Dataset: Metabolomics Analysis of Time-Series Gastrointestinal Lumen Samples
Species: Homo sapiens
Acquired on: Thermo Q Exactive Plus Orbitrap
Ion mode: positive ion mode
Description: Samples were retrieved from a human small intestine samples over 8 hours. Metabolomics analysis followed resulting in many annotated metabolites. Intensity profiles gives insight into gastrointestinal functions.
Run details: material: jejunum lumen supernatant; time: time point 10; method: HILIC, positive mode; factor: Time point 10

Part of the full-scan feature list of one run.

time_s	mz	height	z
517	115.1233	9.4e5	-
517	328.1489	3.3e5	-
517	228.1459	2.9e5	-
517	306.1668	9.0e5	1
518	287.2449	5.7e5	1
519	341.1830	1.6e6	1
519	75.1000	1.4e6	-
519	707.2237	4.1e5	1
519	645.3588	4.0e5	-
520	632.3633	1.0e6	1
520	316.6853	6.7e5	2
520	214.0327	6.0e5	-
520	678.3112	4.0e5	1
520	72.0810	1.5e6	-
520	115.1233	1.0e6	-
520	287.1182	4.8e5	-
520	375.1886	4.3e5	1
521	188.0358	6.3e5	-
521	264.1198	6.2e5	-
521	267.1095	4.1e5	-
521	231.0989	2.9e5	-
521	174.1040	3.0e5	-
522	102.1280	1.7e6	-
522	237.1603	3.8e5	-
522	88.0759	2.6e6	-
522	118.0866	2.1e6	-
522	622.2102	8.1e5	1
522	83.0606	7.3e5	-
522	568.2532	4.5e5	1
522	154.1343	4.4e5	-
522	232.1301	3.3e5	-
523	111.0921	2.6e6	-
523	248.1138	6.7e5	1
523	104.1073	6.4e5	-
523	64.5263	5.7e5	-
523	315.1283	3.8e5	-
523	148.0741	3.7e5	-
523	64.5274	3.4e5	-
523	489.1940	3.2e5	-
523	148.0802	2.6e6	1
523	151.1020	1.6e6	-
523	226.1193	1.6e6	1
523	134.0753	1.2e6	-
523	89.0760	9.1e5	-
523	101.0712	5.5e5	-
523	151.0482	4.1e5	-
523	320.1599	3.2e5	-
524	174.0903	2.5e6	-
524	227.1033	2.1e6	1
524	439.1435	1.5e6	1
524	88.0698	8.9e5	-
524	122.0968	8.0e5	-
524	567.2766	7.7e5	1
524	214.0305	5.3e5	-
524	545.2945	4.9e5	1
524	591.3519	4.4e5	1
524	357.1855	3.3e5	2
524	72.0810	1.6e6	-
524	274.1405	4.2e5	-
524	263.1069	3.5e5	-
525	359.1935	1.0e6	1
526	381.1756	1.2e6	1
526	296.1250	7.9e5	1
526	446.2257	3.2e5	-
526	439.1836	7.3e5	1
527	264.1197	4.5e5	-
527	461.1657	4.4e5	-
527	468.2081	4.3e5	-
527	342.1571	3.4e5	1
527	457.2198	3.4e5	1
527	440.2127	3.3e5	-
527	118.0654	2.3e6	-
527	106.0502	2.2e6	1
527	261.0590	7.8e5	-
527	60.0448	6.6e5	-
527	230.1143	6.3e5	-
527	63.0635	5.4e5	-
527	252.0962	4.8e5	-
528	451.1861	4.8e5	1
528	91.0584	2.9e5	-
528	191.1032	1.2e6	1
528	367.1223	8.4e5	1
528	214.0338	5.9e5	-
528	70.0653	3.9e5	-
528	295.1664	3.9e5	-
528	385.2569	3.6e5	1
529	72.0810	1.5e6	-
529	322.1881	4.7e5	1
529	334.1439	3.2e5	1
530	288.2038	1.1e6	1
530	333.1778	1.1e6	1
530	355.1599	6.1e5	-
530	133.0610	5.3e5	-
530	397.1706	3.1e5	-
530	269.1616	2.5e6	1
530	88.0759	2.5e6	-
531	102.1280	1.6e6	-
531	116.1073	1.0e6	-
531	411.1861	6.0e5	-
531	389.2039	5.0e5	1
